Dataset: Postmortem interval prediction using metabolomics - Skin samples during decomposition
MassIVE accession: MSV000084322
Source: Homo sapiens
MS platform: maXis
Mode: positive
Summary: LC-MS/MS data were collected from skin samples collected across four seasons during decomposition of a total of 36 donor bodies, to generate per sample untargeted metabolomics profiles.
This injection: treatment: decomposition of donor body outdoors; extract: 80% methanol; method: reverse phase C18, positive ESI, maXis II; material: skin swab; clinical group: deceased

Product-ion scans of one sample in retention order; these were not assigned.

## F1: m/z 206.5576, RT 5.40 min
105.0348(100)
107.0398(21)
147.0807(27)
160.9892(26)
189.1685(25)
196.0048(16)
197.0181(68)
200.9930(13)
204.0820(5)

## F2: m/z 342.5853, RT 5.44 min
105.0340(80)
106.0373(9)
149.0230(6)
149.0594(40)
150.0659(10)
163.0746(100)
164.0795(6)
183.1441(5)
187.0166(4)
194.9621(5)
199.9889(4)
200.9886(5)
212.9773(5)
220.9875(4)
238.9804(6)
239.0025(13)
266.0152(4)
283.0250(57)
284.0241(8)
285.0322(9)
286.0311(4)
323.2173(7)

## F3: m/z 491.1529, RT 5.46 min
105.0327(31)
149.0587(57)
160.9552(5)
160.9866(15)
178.9922(10)
197.0122(6)
238.1207(6)
267.0516(12)
269.0768(6)
285.0631(8)
334.0947(100)
335.0887(9)
345.0679(8)
355.2043(9)
371.0747(18)
371.0935(16)
389.0789(12)
390.0866(7)
475.1100(40)
476.0986(13)
477.1142(7)
489.3408(7)

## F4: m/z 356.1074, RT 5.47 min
105.0324(62)
117.0731(15)
135.1244(17)
149.0588(100)
149.1015(12)
177.0884(10)
185.1541(15)
196.9967(12)
209.1902(16)
228.0904(12)
240.1559(11)
246.2265(13)
267.0474(15)
268.0580(18)
273.1207(11)
285.0723(9)
289.0650(14)
310.9714(11)
311.0588(12)
318.2157(10)
336.2308(10)
354.2293(10)

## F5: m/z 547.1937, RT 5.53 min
105.0405(5)
113.0574(3)
135.0802(4)
147.1179(3)
192.0818(4)
221.1399(4)
233.0703(4)
293.0451(3)
302.0876(3)
313.2034(4)
335.1481(3)
337.1051(100)
338.0312(4)
338.1074(17)
385.1884(3)
387.1953(4)
423.2517(3)
461.2848(4)
545.1389(4)
545.1840(3)
545.3003(8)
545.3303(10)

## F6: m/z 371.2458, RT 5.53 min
105.0286(12)
125.0959(10)
148.9970(10)
149.0599(13)
161.0377(10)
165.9363(14)
171.0999(9)
184.9843(9)
189.1190(12)
201.1521(15)
217.1443(11)
227.1311(12)
231.1489(11)
235.1341(13)
239.1277(10)
283.0319(11)
293.2119(13)
311.1452(10)
315.0954(12)
331.0583(13)
369.1239(15)
371.2495(100)

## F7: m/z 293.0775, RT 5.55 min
163.1003(10)
223.1226(10)
231.2157(6)
249.2159(6)
251.2018(10)
275.1862(13)
277.1414(3)
277.1712(6)
277.2215(7)
291.1904(8)
293.0814(100)

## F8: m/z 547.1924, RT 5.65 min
153.0928(3)
201.1507(3)
227.1227(3)
233.0300(3)
233.0536(3)
233.0794(20)
234.0847(3)
235.1561(3)
253.0466(3)
291.0251(3)
313.1071(3)
337.1057(100)
337.2209(5)
338.1007(20)
376.2449(3)
451.9789(3)
467.3455(3)
471.2690(3)
501.1717(3)
545.1511(7)
545.1786(7)
545.3268(12)

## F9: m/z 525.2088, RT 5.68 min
131.0749(20)
133.0840(25)
165.1239(19)
177.1221(20)
185.0486(19)
196.1721(19)
229.1405(18)
238.1206(18)
247.2409(24)
261.1333(19)
267.0582(23)
305.1019(37)
306.2111(20)
317.1845(23)
335.1498(19)
337.0746(23)
348.2118(20)
382.7011(28)
385.2170(19)
403.1728(36)
523.3264(34)
525.2040(100)

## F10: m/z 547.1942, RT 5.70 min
149.0608(3)
161.1058(4)
199.0447(3)
233.0767(16)
234.0810(4)
243.1691(4)
245.1504(4)
249.1055(3)
256.1852(3)
283.1559(3)
337.0344(11)
337.1031(100)
338.1107(25)
339.1083(6)
367.1383(3)
406.2704(3)
407.1800(4)
427.1631(3)
439.2268(4)
506.2876(3)
531.4048(4)
545.3402(8)

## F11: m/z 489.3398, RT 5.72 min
144.1115(3)
173.0961(6)
179.1890(6)
191.1437(7)
233.0736(4)
233.2224(4)
254.0736(4)
267.0302(4)
280.2673(5)
284.2542(3)
289.1456(4)
296.0303(5)
309.2540(4)
314.1128(4)
358.1671(4)
421.1419(4)
446.1948(3)
453.2943(3)
456.1959(3)
472.6808(4)
487.3744(3)
489.3405(100)

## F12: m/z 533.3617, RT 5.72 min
89.0460(8)
123.0396(6)
148.9499(6)
190.1647(10)
198.1397(6)
215.0167(6)
223.0988(9)
265.1823(6)
266.1041(6)
296.2205(6)
306.2395(7)
341.0695(6)
399.0487(5)
407.2011(5)
465.3017(6)
474.2854(6)
495.2733(6)
530.0358(5)
531.2253(7)
531.3323(17)
531.3679(6)
533.3667(100)

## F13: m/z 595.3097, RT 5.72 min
132.0753(30)
133.0815(30)
159.1180(31)
175.1026(37)
187.1135(31)
188.1091(33)
211.0634(27)
224.0808(28)
249.0989(29)
255.0822(43)
261.1040(29)
263.1494(42)
337.1004(41)
339.1217(28)
395.1805(27)
449.1983(30)
465.2285(53)
547.3053(31)
559.2767(100)
592.3114(29)
593.3240(35)
595.3105(58)

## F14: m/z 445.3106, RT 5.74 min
107.0861(3)
111.1194(4)
113.0648(3)
125.1215(2)
129.0427(3)
132.0797(2)
143.0875(3)
149.0648(8)
156.1208(3)
233.0830(4)
234.0984(2)
235.2071(2)
277.1374(3)
278.1476(3)
307.1755(2)
328.1490(3)
333.1237(2)
342.9628(2)
388.3120(3)
443.2911(3)
443.3457(4)
445.3100(100)

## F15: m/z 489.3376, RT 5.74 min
111.0695(4)
113.0567(3)
160.9912(3)
164.0847(3)
173.1312(3)
191.1863(4)
193.1270(5)
227.1603(5)
245.1427(3)
251.1501(8)
257.1220(5)
285.0558(3)
293.0890(5)
334.0968(10)
392.3296(4)
409.1689(3)
428.4002(4)
431.3327(4)
438.3294(4)
487.2822(4)
487.4174(5)
489.3372(100)

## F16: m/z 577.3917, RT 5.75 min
103.0792(5)
143.0953(5)
167.1115(5)
233.0751(6)
245.1351(6)
261.1058(25)
262.1069(19)
265.1383(12)
267.1562(8)
275.1107(10)
337.0191(5)
337.0523(7)
337.1041(100)
338.0922(18)
351.1025(5)
365.1361(20)
366.1392(7)
390.1378(5)
413.2033(7)
575.3167(7)
575.3636(6)
577.3973(70)

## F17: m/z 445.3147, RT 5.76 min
135.0494(12)
135.0784(12)
149.0661(12)
155.1069(14)
160.9804(14)
164.0933(10)
187.0791(12)
206.0528(10)
223.1038(8)
233.0742(24)
235.0747(11)
241.1888(9)
261.1196(10)
269.1439(9)
285.0569(9)
330.1711(8)
363.1936(8)
412.3661(10)
427.3584(8)
443.2447(12)
443.3454(11)
445.3111(100)

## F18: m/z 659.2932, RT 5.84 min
133.0813(9)
154.0786(7)
186.1288(8)
215.1146(7)
222.1403(7)
233.2266(6)
254.1713(6)
277.1724(6)
293.2170(7)
319.2315(7)
336.2184(13)
337.0711(9)
337.1013(28)
345.0779(9)
345.1202(6)
345.1813(100)
346.1842(14)
347.1853(10)
347.2291(8)
354.2307(6)
365.0594(6)
365.1389(11)

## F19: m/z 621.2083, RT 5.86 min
95.0570(4)
165.1244(3)
239.0844(4)
262.0184(3)
264.0596(3)
289.9549(3)
307.1383(3)
307.2244(8)
309.1653(5)
333.1478(3)
334.1445(4)
337.0198(3)
337.1025(100)
338.0732(8)
338.1112(17)
339.0804(3)
444.3350(3)
460.0972(3)
618.2570(4)
618.3320(3)
618.4121(3)
619.3428(4)

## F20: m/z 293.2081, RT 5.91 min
107.0630(73)
135.1193(62)
137.0953(24)
151.1092(68)
153.0783(52)
154.1269(68)
177.1103(76)
179.0034(32)
179.1294(76)
189.1265(43)
193.0891(52)
205.0768(44)
207.1403(35)
219.1294(65)
229.1892(54)
238.1131(68)
253.0190(61)
257.1872(58)
276.1789(63)
277.2072(80)
279.2182(100)
291.2525(40)

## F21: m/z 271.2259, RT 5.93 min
105.0676(12)
111.1199(14)
165.1260(9)
189.1443(6)
193.2088(12)
211.1255(17)
217.1860(8)
225.2353(11)
245.1252(10)
271.2227(100)

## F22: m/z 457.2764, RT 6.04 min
94.0653(46)
109.1013(31)
189.0926(32)
191.1140(43)
238.2564(29)
255.2029(29)
261.1088(30)
267.0305(40)
281.2115(32)
295.1385(58)
298.2303(38)
299.2218(51)
303.1729(80)
333.2608(38)
399.0852(49)
437.3634(43)
438.3531(50)
454.1862(62)
455.1828(100)
455.2081(73)
455.2562(40)
455.3400(48)

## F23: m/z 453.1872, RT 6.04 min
113.0986(3)
149.0524(3)
166.0888(5)
177.1156(4)
228.1919(3)
242.1936(4)
250.1700(3)
254.0544(3)
259.2028(4)
293.0356(3)
312.0230(3)
320.2050(3)
324.1830(3)
365.1198(3)
396.2437(6)
414.2538(3)
423.1790(3)
437.3257(3)
438.3583(6)
451.2563(6)
451.3159(5)
453.1887(100)

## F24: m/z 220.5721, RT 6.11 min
105.0307(60)
150.9665(19)
163.0480(24)
163.0770(100)
163.2104(6)
164.0842(15)
198.0056(22)
198.0977(22)
209.0348(12)
215.0177(19)
217.0209(30)
217.0785(15)

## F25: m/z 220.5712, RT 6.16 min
91.0492(6)
105.0134(24)
105.0341(70)
106.0413(12)
123.0417(12)
163.0189(6)
163.0757(100)
164.0755(30)
179.0002(3)
197.0128(11)
203.1354(10)
214.9811(13)
215.0218(14)
216.0275(7)

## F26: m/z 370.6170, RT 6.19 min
91.0592(71)
105.0347(75)
149.1053(38)
163.0797(98)
164.0806(94)
165.1260(100)
171.1249(75)
179.1892(67)
182.9668(63)
231.1003(38)
235.2079(79)
251.2592(73)
257.0267(68)
295.0753(51)
298.2264(63)
305.2532(41)
333.2583(60)
353.2917(78)
354.2234(73)
355.2766(68)
368.2141(57)
368.2581(83)

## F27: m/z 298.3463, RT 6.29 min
97.1087(2)
111.0843(3)
113.0217(2)
137.1260(4)
139.1148(3)
143.1041(2)
168.9802(3)
179.0056(3)
179.1324(4)
183.1354(3)
186.2238(7)
186.9745(3)
187.1436(3)
195.1277(3)
228.1459(2)
257.2610(2)
279.1547(2)
279.2336(22)
280.2056(3)
280.2368(6)
296.2338(2)
298.3482(100)

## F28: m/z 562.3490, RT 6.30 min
85.1036(72)
87.0203(32)
89.0610(51)
121.0671(33)
133.0753(39)
133.0904(89)
147.0811(31)
151.0961(32)
163.0693(32)
163.1066(42)
165.0818(78)
177.1127(68)
235.1320(31)
243.1180(41)
247.2150(89)
254.1455(47)
255.1381(35)
291.2425(58)
365.1055(38)
371.2354(48)
451.2332(56)
562.3462(100)

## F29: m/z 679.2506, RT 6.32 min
133.0845(4)
174.0745(2)
261.1061(2)
262.0738(2)
291.2212(2)
337.1083(43)
337.2316(3)
338.1108(7)
365.0428(2)
365.1344(100)
366.0391(2)
366.1399(18)
367.0998(2)
367.1335(4)
369.1478(2)
381.1224(2)
382.1394(2)
500.4013(2)
518.4087(4)
639.3909(2)
677.3299(2)
677.4288(4)

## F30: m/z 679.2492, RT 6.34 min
177.1172(3)
184.0697(4)
219.1258(2)
261.0861(3)
261.1171(4)
277.0953(2)
319.2222(5)
335.1417(2)
337.0244(5)
337.1034(41)
338.1070(7)
339.0981(2)
365.1346(100)
366.0622(3)
366.1337(22)
367.1412(2)
381.1300(14)
382.1313(2)
387.2493(2)
480.3244(2)
677.3654(2)
677.4403(5)

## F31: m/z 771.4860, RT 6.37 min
133.0855(2)
177.1060(2)
184.0689(3)
200.0976(2)
206.0912(2)
216.0941(2)
243.1236(2)
248.2109(3)
287.1179(3)
295.0059(2)
365.1480(4)
369.1967(2)
411.2345(2)
435.2320(2)
439.2203(2)
451.1936(2)
463.2440(3)
476.2842(2)
570.3263(2)
768.5328(5)
769.4674(2)
771.4846(100)

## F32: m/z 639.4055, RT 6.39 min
133.1050(4)
141.1738(3)
147.1171(3)
155.0966(4)
163.1137(3)
171.0621(3)
245.1674(3)
271.1784(4)
297.2176(3)
297.2423(5)
300.2754(4)
325.2020(3)
335.2530(3)
345.1960(3)
443.3597(3)
449.2973(3)
461.4072(3)
553.2834(6)
554.3018(5)
636.4510(6)
637.3163(3)
639.4054(100)

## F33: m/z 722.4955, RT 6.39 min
133.0866(62)
137.1000(16)
149.0810(16)
175.0927(24)
177.1122(42)
184.0730(62)
221.1322(18)
247.2062(41)
365.1334(100)
366.0832(19)
366.1423(49)
379.1528(100)
380.1563(42)
386.2206(17)
403.2166(15)
425.1985(16)
427.2873(15)
661.4050(15)
661.4630(23)
705.4339(17)
707.4107(18)
720.4482(25)

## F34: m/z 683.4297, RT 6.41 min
85.1028(4)
117.0945(6)
177.1184(6)
261.0883(4)
283.1897(5)
309.1789(4)
337.1063(17)
338.1094(15)
339.1022(7)
341.2659(5)
365.0521(6)
365.1370(36)
366.1390(26)
367.1345(5)
368.2244(5)
385.1776(8)
387.2859(14)
451.2361(4)
597.3179(6)
647.3618(4)
681.5221(4)
683.4256(100)

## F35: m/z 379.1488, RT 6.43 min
109.0890(6)
133.0884(6)
144.0816(6)
178.1102(5)
189.1636(4)
211.1508(4)
233.0693(7)
236.2388(7)
239.1559(5)
252.1675(6)
263.1536(4)
289.1459(5)
300.2523(4)
315.1986(5)
319.2567(4)
332.2274(4)
338.8554(3)
341.1961(4)
343.2119(3)
355.2277(7)
361.1465(6)
379.1464(100)

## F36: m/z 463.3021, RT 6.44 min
133.0876(4)
145.0966(3)
159.1069(3)
166.1093(3)
177.1093(6)
182.0399(3)
189.0319(3)
189.1005(3)
223.1542(3)
261.1078(3)
283.1156(4)
283.1563(3)
283.1771(5)
303.1292(3)
319.1408(3)
327.2086(3)
377.1896(3)
378.1990(4)
379.1501(3)
460.3335(3)
461.3806(3)
463.2982(100)

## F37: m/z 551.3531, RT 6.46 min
87.0445(6)
89.0584(11)
133.0659(7)
133.0848(9)
177.1112(14)
178.1045(5)
221.1454(11)
271.2768(6)
315.2796(7)
323.2454(6)
327.2022(6)
355.2351(6)
361.1873(6)
369.3091(7)
371.2272(17)
399.3187(5)
425.2081(9)
451.2213(6)
479.2615(7)
499.4904(6)
549.3132(8)
551.3588(100)

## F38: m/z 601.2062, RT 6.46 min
133.0833(35)
165.0804(14)
177.1131(23)
245.0783(12)
245.2342(13)
255.1638(12)
261.2310(16)
269.1171(13)
285.2594(11)
287.1657(11)
301.2565(12)
314.1561(11)
365.0935(19)
365.1317(38)
416.2660(14)
507.2467(11)
582.3672(15)
584.4361(15)
598.4380(12)
598.4699(11)
599.4180(13)
601.2107(100)

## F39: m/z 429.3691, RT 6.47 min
89.0438(27)
112.1224(27)
125.1283(37)
133.0844(100)
163.1058(32)
171.1201(30)
177.1190(27)
201.1456(40)
203.1458(30)
206.1976(27)
221.1285(28)
247.2447(28)
253.2007(31)
289.2146(30)
367.3184(31)
393.3323(66)
394.3343(29)
395.2926(29)
411.2963(28)
411.3742(81)
412.3503(32)
429.3736(82)

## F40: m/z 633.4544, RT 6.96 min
169.1240(2)
170.0808(2)
195.0202(2)
233.1442(3)
261.0898(2)
283.1844(2)
315.1744(2)
317.1816(2)
335.2436(2)
337.1012(5)
338.0949(3)
365.1369(2)
450.3987(3)
461.3310(3)
613.3914(4)
614.4642(2)
630.1931(7)
630.2313(16)
631.2493(5)
631.3347(7)
631.4203(17)
633.4481(100)

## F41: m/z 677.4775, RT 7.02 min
161.1363(1)
199.1348(1)
240.1012(1)
247.1959(2)
249.0936(1)
270.8522(1)
275.2073(1)
336.9923(2)
337.1026(34)
338.1055(10)
340.2243(1)
355.2914(1)
364.9087(1)
365.0243(3)
365.1334(56)
366.1390(12)
367.1432(1)
399.2311(1)
537.2659(1)
675.3616(1)
675.4229(2)
677.4786(100)

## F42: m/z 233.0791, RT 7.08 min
199.1201(9)
233.0772(100)

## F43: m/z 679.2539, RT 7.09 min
207.1565(2)
211.0873(2)
259.8875(1)
335.2634(2)
336.9961(3)
337.0298(3)
337.1037(46)
338.0403(3)
338.0898(5)
338.1103(8)
339.0983(2)
349.2095(2)
365.0384(3)
365.1364(100)
366.1018(5)
366.1417(22)
395.2630(2)
458.3472(2)
516.3934(1)
677.2726(2)
677.4189(4)
677.4828(9)

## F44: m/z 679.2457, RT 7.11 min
217.2110(2)
243.0903(2)
244.1315(2)
337.0269(2)
337.1035(49)
338.1007(7)
339.1013(3)
364.2053(2)
365.1359(100)
366.1336(21)
367.1066(2)
367.1365(3)
396.2415(2)
432.2186(2)
465.3745(2)
505.3394(2)
663.4478(2)
676.4950(2)
677.2402(5)
677.3201(2)
677.3838(7)
677.4742(60)

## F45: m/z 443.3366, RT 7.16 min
137.1336(68)
152.0628(55)
161.0957(61)
161.1314(57)
175.1419(52)
179.0647(100)
189.1668(57)
206.1551(67)
215.1819(54)
229.1174(65)
233.1865(50)
234.0859(48)
241.2016(71)
279.1138(45)
283.1805(50)
315.0976(47)
343.1631(45)
389.1595(52)
408.3349(59)
423.3602(51)
427.3461(92)
441.2984(83)

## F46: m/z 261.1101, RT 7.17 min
91.0488(8)
109.0956(6)
259.0999(6)
261.1069(100)

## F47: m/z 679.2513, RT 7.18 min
133.0898(3)
243.0834(2)
250.1359(2)
261.1148(2)
271.1939(3)
303.1668(2)
310.1719(2)
337.0508(2)
337.1033(40)
338.1076(9)
339.0889(3)
365.1370(100)
366.0708(3)
366.1353(15)
367.1446(3)
369.2948(2)
644.4319(2)
661.4520(2)
677.3244(2)
677.3973(3)
677.4617(6)
677.4794(7)

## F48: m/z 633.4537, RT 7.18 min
93.0529(11)
123.0815(11)
165.0663(7)
168.1139(13)
206.0732(9)
284.2688(11)
297.2427(8)
317.1682(10)
337.0556(7)
337.0889(7)
337.1126(7)
339.0857(9)
404.2608(7)
519.3328(7)
594.4473(8)
595.3726(7)
596.4401(9)
600.1232(9)
630.4144(7)
631.4062(12)
631.4517(9)
633.4491(100)

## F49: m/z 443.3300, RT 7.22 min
111.1182(57)
144.8603(64)
153.0857(76)
163.1505(59)
175.1436(63)
179.0721(65)
205.1822(58)
231.2092(69)
239.0596(99)
247.1981(61)
257.1872(73)
287.1995(64)
303.2611(60)
371.1602(80)
381.3359(89)
407.3059(76)
425.2789(66)
425.3547(100)
427.3083(80)
427.3429(75)
440.3772(69)
441.3969(65)

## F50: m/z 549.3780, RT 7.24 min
109.0652(5)
164.0830(4)
181.1265(5)
199.1498(4)
205.1004(5)
233.0736(4)
237.0939(5)
251.1167(5)
260.1198(4)
309.1847(4)
337.0669(10)
337.1089(19)
338.1012(12)
339.1066(6)
347.2816(5)
381.1747(6)
394.2084(4)
405.2033(5)
546.4237(8)
547.3257(8)
547.3968(7)
549.3788(100)

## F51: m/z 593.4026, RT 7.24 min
111.0807(7)
127.0401(7)
171.1090(7)
230.1531(8)
230.1722(7)
243.1397(6)
255.2074(7)
262.2343(7)
275.1800(8)
287.1527(8)
287.2646(10)
393.3576(22)
411.3636(57)
412.3587(25)
413.3535(6)
429.2661(6)
429.3818(10)
431.3944(21)
432.3911(7)
590.3948(8)
591.4133(8)
593.3989(100)

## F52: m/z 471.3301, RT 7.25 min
95.0836(12)
117.1054(19)
123.1164(9)
177.1611(12)
178.1397(12)
205.1625(9)
223.1710(9)
243.1730(9)
251.2204(10)
261.1161(14)
298.2542(9)
299.2557(9)
327.1528(19)
331.0397(10)
343.2608(11)
345.2845(10)
368.3473(11)
369.3542(11)
399.1941(14)
469.3033(12)
469.3297(16)
471.3334(100)

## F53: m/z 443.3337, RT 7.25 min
95.0458(11)
95.0848(9)
97.0885(8)
100.0764(8)
125.1050(9)
156.9913(10)
179.1116(7)
233.0791(18)
239.1692(10)
251.0965(9)
255.2289(7)
257.2153(8)
273.1503(8)
286.2102(8)
302.2042(10)
327.1296(7)
407.3434(11)
411.1791(7)
441.2919(9)
441.3252(10)
441.3821(9)
443.3326(100)

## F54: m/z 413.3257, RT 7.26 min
97.1002(3)
119.0880(2)
134.1034(2)
149.1289(2)
157.0945(2)
159.1192(2)
177.1310(2)
201.1599(2)
225.0229(2)
241.2060(3)
271.2184(2)
355.3004(2)
393.3380(4)
395.3645(14)
396.3703(4)
397.3202(2)
397.3633(2)
411.1738(2)
411.2894(4)
411.3253(5)
411.3671(10)
413.3235(100)

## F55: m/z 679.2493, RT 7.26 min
101.0606(2)
173.1321(3)
189.1687(2)
193.1075(2)
235.1220(2)
243.0823(2)
337.1026(30)
338.1020(7)
339.0961(2)
365.1329(100)
366.0574(2)
366.0978(4)
366.1432(17)
367.1327(2)
367.1498(2)
367.2072(4)
512.4108(2)
515.4116(4)
663.4293(2)
677.2618(3)
677.3864(2)
677.4792(9)

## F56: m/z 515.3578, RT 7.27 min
156.0834(6)
156.1050(8)
182.1594(6)
201.1760(7)
213.1663(6)
221.2085(7)
261.1150(7)
264.1438(7)
270.9733(7)
276.1056(6)
276.9765(9)
347.2224(9)
397.2836(7)
440.2312(5)
472.3471(5)
477.3272(6)
496.3679(5)
498.3345(6)
499.3583(9)
512.2945(5)
513.3670(12)
515.3585(100)

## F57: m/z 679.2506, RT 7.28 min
158.0801(4)
175.0722(3)
176.0946(3)
181.1270(2)
285.1601(2)
335.1835(2)
337.1057(44)
338.0986(7)
339.0928(2)
339.1224(2)
357.0294(2)
365.1347(100)
365.2193(2)
366.1359(18)
379.1672(2)
496.4053(2)
514.3187(2)
514.4153(16)
515.4092(8)
676.5020(2)
677.3117(2)
677.4636(8)

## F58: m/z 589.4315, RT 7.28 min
119.0915(6)
152.0663(4)
165.1396(4)
167.1144(4)
219.1899(4)
258.0761(3)
271.2366(4)
277.2129(3)
283.1400(6)
287.0779(4)
293.1138(3)
350.1847(3)
383.1283(4)
383.2529(3)
411.2892(4)
411.3643(19)
413.3507(3)
427.3613(6)
429.3559(4)
430.3853(6)
555.4100(4)
589.4266(100)

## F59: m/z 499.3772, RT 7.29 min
117.0141(13)
133.0926(17)
160.9627(15)
162.0922(12)
183.0950(13)
194.1220(17)
199.1362(10)
221.1366(15)
242.1426(15)
275.2085(18)
289.1586(18)
315.1525(11)
365.1314(14)
440.2010(16)
480.5396(12)
483.3880(12)
496.2043(10)
496.2544(11)
497.2733(27)
497.3558(45)
497.4139(15)
499.3791(100)

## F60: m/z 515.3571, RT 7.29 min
123.0807(14)
173.0681(9)
197.0928(6)
207.0762(7)
207.1096(11)
271.0428(13)
277.1622(10)
285.2636(10)
412.2791(7)
421.3405(9)
435.3210(9)
453.0750(9)
453.3294(8)
469.3404(7)
469.3807(7)
470.3432(11)
473.3270(7)
477.2268(7)
481.3627(10)
498.3368(10)
513.3680(30)
515.3536(100)

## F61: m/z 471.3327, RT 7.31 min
105.0486(5)
113.0199(8)
129.0497(5)
155.1106(6)
245.2127(7)
261.0417(6)
261.1038(5)
263.2448(5)
273.2038(5)
279.2372(5)
280.1416(5)
300.0079(5)
343.1412(14)
351.2820(5)
411.3209(12)
412.3389(5)
413.3170(7)
468.3048(6)
469.2830(5)
469.3260(12)
469.4316(5)
471.3259(100)

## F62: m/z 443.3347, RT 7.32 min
108.0876(13)
117.0716(16)
133.1009(12)
136.1071(21)
179.1167(13)
228.1805(13)
233.0695(12)
243.2168(17)
259.0294(16)
259.0931(13)
273.1930(12)
276.1986(14)
285.1800(15)
289.1120(22)
376.3602(13)
390.1864(16)
409.3594(14)
425.3375(18)
441.2707(13)
441.3082(21)
441.3547(16)
443.3324(100)

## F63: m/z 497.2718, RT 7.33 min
177.1769(3)
179.0555(3)
227.1785(4)
235.1961(3)
244.1241(8)
269.1313(5)
306.0866(4)
329.0782(4)
330.0754(4)
365.1222(3)
365.1980(9)
367.1443(4)
385.1459(14)
397.2513(3)
433.2052(4)
441.1619(6)
441.2120(28)
442.2064(5)
442.2244(5)
479.3502(4)
495.2530(13)
497.2702(100)
